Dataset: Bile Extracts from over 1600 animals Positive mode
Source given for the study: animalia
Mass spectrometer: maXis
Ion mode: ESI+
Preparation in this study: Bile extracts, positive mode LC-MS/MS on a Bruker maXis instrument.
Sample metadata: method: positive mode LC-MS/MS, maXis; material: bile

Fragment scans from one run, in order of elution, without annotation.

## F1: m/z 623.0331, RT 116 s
LESS ABUNDANT [10 to 40%]:
393.967 413.976 415.973 455.985 475.993 477.987 541.009 558.016
ABUNDANT [over 40%]:
540.006 623.033

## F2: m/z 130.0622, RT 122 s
LESS ABUNDANT [10 to 40%]:
103.040 103.056
ABUNDANT [over 40%]:
130.064

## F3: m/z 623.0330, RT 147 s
LESS ABUNDANT [10 to 40%]:
393.970 413.977 415.971 455.987 475.994 477.990 541.011 558.018
ABUNDANT [over 40%]:
540.007 623.032

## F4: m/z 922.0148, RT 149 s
LOW ABUNDANCE [up to 10%]:
301.146 302.074 303.042 303.081 371.135 677.942 789.838 790.015
LESS ABUNDANT [10 to 40%]:
301.077
ABUNDANT [over 40%]:
922.019

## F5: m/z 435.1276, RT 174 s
LOW ABUNDANCE [up to 10%]:
147.040 149.036 165.054 188.046 219.069
LESS ABUNDANT [10 to 40%]:
124.041 201.055 324.092
ABUNDANT [over 40%]:
123.042 149.059

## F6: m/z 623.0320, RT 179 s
LESS ABUNDANT [10 to 40%]:
393.971 413.976 415.973 455.988 475.994 477.988 541.008 558.018
ABUNDANT [over 40%]:
540.005 623.031

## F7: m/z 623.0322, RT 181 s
LESS ABUNDANT [10 to 40%]:
331.955 393.969 413.976 415.972 455.985 475.991 477.989 558.016
ABUNDANT [over 40%]:
540.007 623.033

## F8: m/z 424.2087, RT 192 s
LOW ABUNDANCE [up to 10%]:
121.102 124.995 185.073 241.130 241.153 258.105 424.207
LESS ABUNDANT [10 to 40%]:
104.104 160.076
ABUNDANT [over 40%]:
184.072

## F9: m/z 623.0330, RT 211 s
LESS ABUNDANT [10 to 40%]:
331.955 393.971 413.977 415.974 455.987 475.992 558.018
ABUNDANT [over 40%]:
477.990 540.007 623.032

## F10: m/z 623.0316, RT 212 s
LESS ABUNDANT [10 to 40%]:
331.955 393.966 413.973 415.973 455.985 475.993
ABUNDANT [over 40%]:
477.990 540.005 558.018 623.029

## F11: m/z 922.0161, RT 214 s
LOW ABUNDANCE [up to 10%]:
175.119 227.133 337.249 462.272 478.269 516.296 560.256 677.967 790.003
ABUNDANT [over 40%]:
922.012

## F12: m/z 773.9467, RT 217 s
LOW ABUNDANCE [up to 10%]:
338.255 464.267 499.290
LESS ABUNDANT [10 to 40%]:
337.251 463.269 481.279 498.286 516.297
ABUNDANT [over 40%]:
462.266 480.276

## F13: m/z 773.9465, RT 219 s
LOW ABUNDANCE [up to 10%]:
338.254 464.268 499.290
LESS ABUNDANT [10 to 40%]:
337.251 463.269 481.279 498.286 516.298
ABUNDANT [over 40%]:
462.265 480.276

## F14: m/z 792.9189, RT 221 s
LOW ABUNDANCE [up to 10%]:
464.269 518.226 554.246
LESS ABUNDANT [10 to 40%]:
337.250 463.268 480.275 481.281 498.286 500.213
ABUNDANT [over 40%]:
462.266

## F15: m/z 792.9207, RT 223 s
LOW ABUNDANCE [up to 10%]:
464.267 518.225 554.245
LESS ABUNDANT [10 to 40%]:
337.251 463.268 480.276 481.279 498.286 500.214
ABUNDANT [over 40%]:
462.266

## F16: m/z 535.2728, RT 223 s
LOW ABUNDANCE [up to 10%]:
208.063 319.238 338.254 464.267 501.218
LESS ABUNDANT [10 to 40%]:
337.250 463.268 500.213 518.226
ABUNDANT [over 40%]:
462.266

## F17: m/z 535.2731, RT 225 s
LOW ABUNDANCE [up to 10%]:
208.063
LESS ABUNDANT [10 to 40%]:
319.241 337.252 338.254 463.269 464.268 500.214 501.218 518.225
ABUNDANT [over 40%]:
462.267

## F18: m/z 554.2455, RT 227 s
LOW ABUNDANCE [up to 10%]:
102.059 159.126 354.681 500.206 518.211 519.229 537.202 537.239
LESS ABUNDANT [10 to 40%]:
536.232
ABUNDANT [over 40%]:
554.247

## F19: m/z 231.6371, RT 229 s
LESS ABUNDANT [10 to 40%]:
108.010 145.099 155.084 157.098 183.117 185.128 199.148 201.162 213.161
ABUNDANT [over 40%]:
126.020

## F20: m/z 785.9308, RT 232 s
LOW ABUNDANCE [up to 10%]:
464.265 481.282
LESS ABUNDANT [10 to 40%]:
337.251 463.268 480.276 498.287 520.268 539.282
ABUNDANT [over 40%]:
462.267 538.279

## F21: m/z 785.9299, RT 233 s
LOW ABUNDANCE [up to 10%]:
464.264 520.271
LESS ABUNDANT [10 to 40%]:
337.250 463.268 480.277 481.280 498.287 539.283
ABUNDANT [over 40%]:
462.265 538.279

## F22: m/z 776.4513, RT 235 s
LOW ABUNDANCE [up to 10%]:
338.255 464.267 499.290
LESS ABUNDANT [10 to 40%]:
337.251 463.269 481.280 498.287 516.297
ABUNDANT [over 40%]:
462.265 480.276

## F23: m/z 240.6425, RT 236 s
LESS ABUNDANT [10 to 40%]:
108.010 145.100 159.115 171.112 195.118 197.133 199.146 211.148 237.162
ABUNDANT [over 40%]:
126.020

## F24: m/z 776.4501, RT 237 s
LOW ABUNDANCE [up to 10%]:
338.254 464.267 499.290
LESS ABUNDANT [10 to 40%]:
337.250 463.269 481.280 498.287 516.298
ABUNDANT [over 40%]:
462.266 480.276

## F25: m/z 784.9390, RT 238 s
LESS ABUNDANT [10 to 40%]:
337.250 463.270 480.278 498.287 502.261 520.267 539.284 540.285
ABUNDANT [over 40%]:
462.267 538.279

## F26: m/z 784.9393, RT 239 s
LESS ABUNDANT [10 to 40%]:
337.251 463.265 498.286 502.264 520.270 539.283 540.284
ABUNDANT [over 40%]:
462.266 480.278 538.280

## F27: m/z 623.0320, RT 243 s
LESS ABUNDANT [10 to 40%]:
331.953 393.970 413.975 415.973 455.987 475.994 558.019
ABUNDANT [over 40%]:
477.990 540.006 623.031

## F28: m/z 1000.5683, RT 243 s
LOW ABUNDANCE [up to 10%]:
464.261 481.282 482.272 499.291 516.301
LESS ABUNDANT [10 to 40%]:
337.251 463.269 480.277 498.282
ABUNDANT [over 40%]:
462.266

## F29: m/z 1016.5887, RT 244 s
LOW ABUNDANCE [up to 10%]:
480.206
LESS ABUNDANT [10 to 40%]:
463.269 481.281 499.292 500.297 517.299
ABUNDANT [over 40%]:
462.265 480.276 498.286 516.300

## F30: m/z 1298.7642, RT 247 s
LESS ABUNDANT [10 to 40%]:
464.277 499.294 517.306 1015.605 1031.607 1032.595
ABUNDANT [over 40%]:
462.266 480.276 498.289 516.296

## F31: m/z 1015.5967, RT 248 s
LOW ABUNDANCE [up to 10%]:
516.296
LESS ABUNDANT [10 to 40%]:
337.250 463.270 465.285 481.279 482.289 498.287
ABUNDANT [over 40%]:
462.266 464.279 480.276

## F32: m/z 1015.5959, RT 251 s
LESS ABUNDANT [10 to 40%]:
337.251 463.269 465.283 480.276 481.278 482.290 498.286 500.302
ABUNDANT [over 40%]:
462.264 464.281

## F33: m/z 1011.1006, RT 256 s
LESS ABUNDANT [10 to 40%]:
462.266 465.284 480.276 498.288 501.306 523.287
ABUNDANT [over 40%]:
464.281 482.292 500.303 522.287

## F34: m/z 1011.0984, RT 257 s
LESS ABUNDANT [10 to 40%]:
462.266 465.285 480.277 498.288 501.307 523.289
ABUNDANT [over 40%]:
464.280 482.292 500.302 522.287

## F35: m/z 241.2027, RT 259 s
LOW ABUNDANCE [up to 10%]:
121.101 126.018 139.109 140.112 158.155
LESS ABUNDANT [10 to 40%]:
95.080 124.119 140.138 203.128
ABUNDANT [over 40%]:
123.115

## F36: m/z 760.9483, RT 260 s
LOW ABUNDANCE [up to 10%]:
466.281 486.258
LESS ABUNDANT [10 to 40%]:
184.072 465.285 482.295 500.305 504.276 523.288
ABUNDANT [over 40%]:
464.283 522.284

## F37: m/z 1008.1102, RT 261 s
LESS ABUNDANT [10 to 40%]:
465.283 466.281 483.295 501.307 523.288 999.604
ABUNDANT [over 40%]:
464.282 482.293 500.303 522.287

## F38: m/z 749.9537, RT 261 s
LOW ABUNDANCE [up to 10%]:
339.264 466.283 483.297 501.309
LESS ABUNDANT [10 to 40%]:
465.285 482.292 500.304
ABUNDANT [over 40%]:
464.281

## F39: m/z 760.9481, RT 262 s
LOW ABUNDANCE [up to 10%]:
466.280 486.263
LESS ABUNDANT [10 to 40%]:
184.072 465.282 482.291 500.300 504.274 523.285
ABUNDANT [over 40%]:
464.282 522.285

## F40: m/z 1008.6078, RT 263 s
LESS ABUNDANT [10 to 40%]:
465.284 466.286 483.294 501.306 523.290 999.605
ABUNDANT [over 40%]:
464.281 482.291 500.302 522.285

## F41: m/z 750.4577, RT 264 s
LOW ABUNDANCE [up to 10%]:
339.267 466.283 467.282 483.298 484.295 501.307
LESS ABUNDANT [10 to 40%]:
465.285 482.292 500.303
ABUNDANT [over 40%]:
464.281

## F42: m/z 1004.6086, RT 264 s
LOW ABUNDANCE [up to 10%]:
467.285 484.293 502.304
LESS ABUNDANT [10 to 40%]:
466.282 482.292 483.295 500.302 501.306
ABUNDANT [over 40%]:
464.281 465.285

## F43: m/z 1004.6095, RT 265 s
LOW ABUNDANCE [up to 10%]:
467.284 484.293 502.305
LESS ABUNDANT [10 to 40%]:
466.282 482.292 483.294 500.303 501.305
ABUNDANT [over 40%]:
464.282 465.285

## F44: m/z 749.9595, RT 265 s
LOW ABUNDANCE [up to 10%]:
339.264 466.280 483.300 501.308
LESS ABUNDANT [10 to 40%]:
465.286 482.294 500.302
ABUNDANT [over 40%]:
464.281

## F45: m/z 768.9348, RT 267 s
LOW ABUNDANCE [up to 10%]:
208.062 339.269 502.225 538.267
LESS ABUNDANT [10 to 40%]:
465.279 466.287 482.293 500.305 522.280
ABUNDANT [over 40%]:
464.281

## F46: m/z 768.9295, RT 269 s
LOW ABUNDANCE [up to 10%]:
339.268 464.192 500.299 502.239 522.287 538.270
LESS ABUNDANT [10 to 40%]:
465.288 466.286 482.291
ABUNDANT [over 40%]:
464.281

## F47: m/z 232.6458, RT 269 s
LESS ABUNDANT [10 to 40%]:
107.077 108.008 131.084 135.110 145.096 159.116 201.164 211.154 215.182
ABUNDANT [over 40%]:
126.020

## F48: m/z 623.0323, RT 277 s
LESS ABUNDANT [10 to 40%]:
393.970 413.976 415.972 455.987 475.993 477.990 541.009 558.015
ABUNDANT [over 40%]:
540.006 623.032

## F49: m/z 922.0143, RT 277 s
LOW ABUNDANCE [up to 10%]:
420.349 465.239 465.287 466.259 524.268 565.962 677.993 789.990
LESS ABUNDANT [10 to 40%]:
464.282
ABUNDANT [over 40%]:
922.012

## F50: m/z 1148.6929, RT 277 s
LOW ABUNDANCE [up to 10%]:
339.265 354.166 466.276 482.214 483.293 501.301
LESS ABUNDANT [10 to 40%]:
465.286 482.293 500.300
ABUNDANT [over 40%]:
464.279

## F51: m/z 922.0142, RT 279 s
LOW ABUNDANCE [up to 10%]:
337.253 462.266 464.222 465.285 482.299 500.317 501.312 789.996
LESS ABUNDANT [10 to 40%]:
464.280
ABUNDANT [over 40%]:
922.015

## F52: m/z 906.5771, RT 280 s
LOW ABUNDANCE [up to 10%]:
339.268 466.284 483.297 500.305 501.307
LESS ABUNDANT [10 to 40%]:
465.284 482.292
ABUNDANT [over 40%]:
464.281

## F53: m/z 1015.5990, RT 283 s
LOW ABUNDANCE [up to 10%]:
466.283
LESS ABUNDANT [10 to 40%]:
463.268 465.284 480.278 482.290 498.288 500.303 522.286
ABUNDANT [over 40%]:
462.266 464.280

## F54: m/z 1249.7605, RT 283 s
LESS ABUNDANT [10 to 40%]:
465.284 482.292 483.294 501.306 502.303 1000.605 1001.608
ABUNDANT [over 40%]:
464.282 500.303 999.605

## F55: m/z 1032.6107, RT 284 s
LOW ABUNDANCE [up to 10%]:
339.267 462.267 466.283 483.295 501.304 522.288
LESS ABUNDANT [10 to 40%]:
465.285 482.293 500.303
ABUNDANT [over 40%]:
464.281

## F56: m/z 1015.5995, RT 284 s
LOW ABUNDANCE [up to 10%]:
466.283 498.287
LESS ABUNDANT [10 to 40%]:
463.268 465.285 480.277 482.290 500.302 522.284
ABUNDANT [over 40%]:
462.267 464.281

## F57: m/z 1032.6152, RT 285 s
LOW ABUNDANCE [up to 10%]:
462.266 466.284 480.275 483.293 501.307 522.289
LESS ABUNDANT [10 to 40%]:
465.286 482.293 500.302
ABUNDANT [over 40%]:
464.282

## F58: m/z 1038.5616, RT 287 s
LESS ABUNDANT [10 to 40%]:
466.285 482.291 500.301 522.287 523.292 538.277 965.501 966.507
ABUNDANT [over 40%]:
464.281 465.286

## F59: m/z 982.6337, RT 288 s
LOW ABUNDANCE [up to 10%]:
339.268 412.287 462.262 466.286 483.293 501.308
LESS ABUNDANT [10 to 40%]:
465.285 482.296 500.306
ABUNDANT [over 40%]:
464.282

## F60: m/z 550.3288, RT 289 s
LOW ABUNDANCE [up to 10%]:
185.078 312.124 504.274
LESS ABUNDANT [10 to 40%]:
104.106 382.320 400.326 417.332
ABUNDANT [over 40%]:
184.073 381.314 399.327
